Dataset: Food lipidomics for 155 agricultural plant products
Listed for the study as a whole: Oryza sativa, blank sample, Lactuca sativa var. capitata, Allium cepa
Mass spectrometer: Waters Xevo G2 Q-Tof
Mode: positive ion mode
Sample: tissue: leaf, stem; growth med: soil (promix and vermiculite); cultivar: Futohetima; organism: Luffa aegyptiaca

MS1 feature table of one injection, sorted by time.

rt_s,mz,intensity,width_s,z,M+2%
82,476.278,6.9e2,6,-,-
82,241.216,4.1e2,4,-,-
82,181.124,3.6e2,3,-,-
82,476.270,8.8e2,4,-,-
82,694.398,5.6e2,2,-,-
84,188.957,6.8e2,3,-,-
84,335.257,3.6e2,2,-,-
84,147.934,6.5e2,2,-,-
84,190.962,5.5e2,2,-,-
84,139.120,3.3e2,1,-,-
84,169.132,4.2e2,3,-,-
85,619.427,4.8e2,1,-,-
85,872.554,4.6e2,2,-,-
85,601.418,9.0e2,3,-,-
85,207.161,3.6e2,4,-,-
85,856.520,3.5e2,2,-,-
85,255.233,3.6e2,1,-,-
86,391.289,4.5e2,2,-,-
86,142.121,3.6e2,2,-,-
86,171.150,8.1e2,10,-,-
86,316.323,4.4e2,1,-,-
86,619.428,4.7e2,3,-,-
86,144.981,3.8e2,2,-,-
87,618.422,6.9e2,5,-,-
87,872.542,5.2e2,3,-,-
87,599.410,4.0e2,6,-,-
87,111.091,3.4e2,4,-,-
87,601.430,1.0e3,3,-,-
87,188.960,5.5e2,3,-,-
87,118.085,4.1e2,3,-,-
87,519.331,6.5e2,2,-,-
88,170.128,1.0e3,8,-,-
88,277.218,6.2e2,3,-,-
88,171.138,4.9e2,1,-,-
88,199.170,4.6e2,6,-,-
88,227.197,6.1e2,2,-,-
88,113.074,3.3e2,2,-,-
89,888.531,5.1e2,3,-,-
89,600.419,4.2e2,3,-,-
89,279.235,3.8e2,2,-,-
89,409.259,4.2e2,1,-,-
89,295.222,3.5e2,5,-,-
89,311.257,3.5e2,3,-,-
89,643.243,6.7e2,5,-,-
90,644.259,4.2e2,2,-,-
90,547.357,3.7e2,2,-,-
90,470.230,3.1e2,6,-,-
90,758.468,5.4e2,4,-,-
90,754.473,4.5e2,5,-,-
90,575.378,3.7e2,2,-,-
90,142.124,3.8e2,3,-,-
90,717.424,3.4e2,4,-,-
90,557.383,3.3e2,1,-,-
90,888.537,3.1e2,2,-,-
90,190.957,7.2e2,7,-,-
90,602.393,6.9e2,2,-,-
90,391.271,5.3e2,2,-,-
90,207.158,4.9e2,2,-,-
90,719.439,4.2e2,3,-,-
90,861.506,3.9e2,4,-,-
90,599.399,3.8e2,5,-,-
90,771.471,3.8e2,5,-,-
90,752.465,3.5e2,7,-,-
91,560.381,8.1e2,5,1,-
91,689.356,4.3e2,4,-,-
91,114.092,3.7e2,7,-,-
91,573.383,3.1e2,3,-,-
91,573.372,7.3e2,4,-,-
91,861.489,5.7e2,5,-,-
91,516.333,4.4e2,5,-,-
91,569.235,3.7e2,2,-,-
91,617.417,3.5e2,4,-,-
92,832.597,7.3e2,4,-,-
92,128.103,4.8e2,6,-,-
93,832.611,1.2e3,3,1,-
93,770.469,1.2e3,3,-,-
93,553.276,5.6e2,3,-,-
93,588.376,4.9e2,4,-,-
93,554.278,4.5e2,3,-,-
93,1052.609,4.5e2,3,-,-
93,129.103,3.2e2,6,-,-
93,1051.581,3.1e2,4,-,-
93,860.504,9.0e2,5,-,-
93,1051.622,5.3e2,3,-,-
93,599.410,4.1e2,2,-,-
93,600.409,3.6e2,6,-,-
94,538.308,1.3e3,5,-,-
94,169.133,4.7e2,7,-,-
94,213.189,3.3e2,4,-,-
95,170.131,4.9e2,6,-,-
95,585.432,3.4e2,3,-,-
95,602.428,4.3e2,2,-,-
95,139.121,3.1e2,2,-,-
95,181.122,7.6e2,1,-,-
95,1038.334,6.0e2,2,-,-
96,409.267,7.1e2,2,-,-
96,1018.601,4.5e2,4,-,-
96,1034.567,3.4e2,2,-,-
96,1382.427,3.3e2,2,-,-
96,1036.821,1.4e3,2,-,-
96,1038.046,1.0e3,3,-,-
96,1038.301,5.4e2,2,-,-
96,813.523,3.9e2,2,-,-
96,521.339,1.5e3,9,-,-
96,533.342,6.8e2,1,-,-
96,1383.098,3.7e2,4,-,-
96,1018.581,3.3e2,4,-,-
97,171.147,8.6e2,14,-,-
97,188.961,4.9e2,2,-,-
97,1034.588,3.6e2,2,-,-
97,310.231,3.5e2,4,-,-
97,599.401,3.7e2,2,-,-
97,920.514,7.2e2,2,-,-
97,585.434,7.3e2,2,-,-
97,584.416,4.9e2,3,-,-
97,522.355,4.1e2,2,-,-
97,207.159,3.9e2,3,-,-
97,470.231,3.1e2,3,-,-
98,195.137,3.3e2,2,-,-
98,902.507,7.1e2,2,-,-
98,603.418,6.9e2,2,-,-
98,301.218,5.9e2,11,-,-
98,237.150,4.5e2,2,-,-
98,1034.608,4.3e2,2,-,-
98,903.522,3.5e2,4,-,-
98,904.528,8.2e2,6,-,-
98,190.957,5.6e2,3,-,-
99,111.095,4.4e2,1,-,-
99,147.931,8.7e2,11,-,-
99,532.362,5.7e2,2,-,-
99,905.515,3.2e2,2,-,-
99,142.122,3.4e2,2,-,-
99,478.293,1.1e3,3,-,-
99,537.306,3.6e2,1,-,-
99,759.480,3.5e2,3,-,-
99,284.329,3.2e2,4,-,-
100,920.525,1.0e3,3,1,-
100,902.516,7.5e2,3,-,-
100,188.958,6.4e2,4,-,-
100,599.398,3.2e2,4,-,-
100,759.465,4.8e2,4,-,-
100,618.420,1.4e3,5,-,-
100,936.561,3.2e2,2,-,-
101,328.287,8.0e2,4,1,-
101,199.170,7.8e2,13,-,-
101,403.231,7.3e2,3,-,-
101,241.207,6.1e2,2,-,-
101,760.483,4.4e2,1,-,-
101,129.107,4.1e2,1,-,-
101,885.515,9.1e2,4,-,-
101,602.417,7.2e2,5,-,-
102,403.239,6.1e2,3,-,-
102,149.025,5.5e2,3,-,-
102,618.444,5.2e2,3,-,-
102,772.465,4.3e2,2,-,-
102,470.222,4.0e2,5,-,-
102,342.305,5.1e2,2,-,-
102,599.412,4.8e2,2,-,-
102,391.276,4.5e2,1,-,-
102,885.753,1.4e3,3,-,-
102,1180.344,1.0e3,5,-,-
102,1179.669,5.7e2,3,-,-
102,328.281,4.1e2,3,-,-
102,190.964,3.4e2,2,-,-
102,886.005,5.7e2,3,-,-
102,603.435,5.1e2,3,-,-
102,1179.684,4.2e2,2,-,-
102,149.029,4.2e2,2,-,-
103,147.932,9.6e2,9,-,-
103,885.246,7.9e2,4,1,-
103,885.001,5.2e2,3,-,-
103,344.311,3.3e2,1,-,-
103,1180.668,7.1e2,2,-,-
103,758.459,4.5e2,3,-,-
103,111.092,3.6e2,9,-,-
104,584.410,4.7e2,1,-,-
104,844.513,3.6e2,3,-,-
104,891.546,4.5e2,2,-,-
104,521.349,1.4e3,2,-,-
104,674.438,5.1e2,3,-,-
104,600.401,4.0e2,2,-,-
104,619.432,1.6e3,3,-,-
104,583.421,6.9e2,2,-,-
104,228.234,6.8e2,4,-,-
104,478.291,6.2e2,2,1,-
104,169.135,5.2e2,7,-,-
104,307.210,3.3e2,3,-,-
105,302.306,1.2e3,3,-,-
105,1180.333,6.6e2,3,-,-
105,633.404,4.0e2,3,-,-
105,149.929,1.3e3,1,-,-
105,1034.068,9.1e2,5,-,-
105,155.973,4.3e2,1,-,-
105,538.353,4.2e2,2,-,-
105,1034.341,4.1e2,3,-,-
105,890.548,4.0e2,4,-,-
105,615.400,9.2e2,2,-,-
105,1032.823,9.1e2,4,-,-
105,410.279,6.3e2,2,-,-
105,1377.448,5.4e2,3,-,-
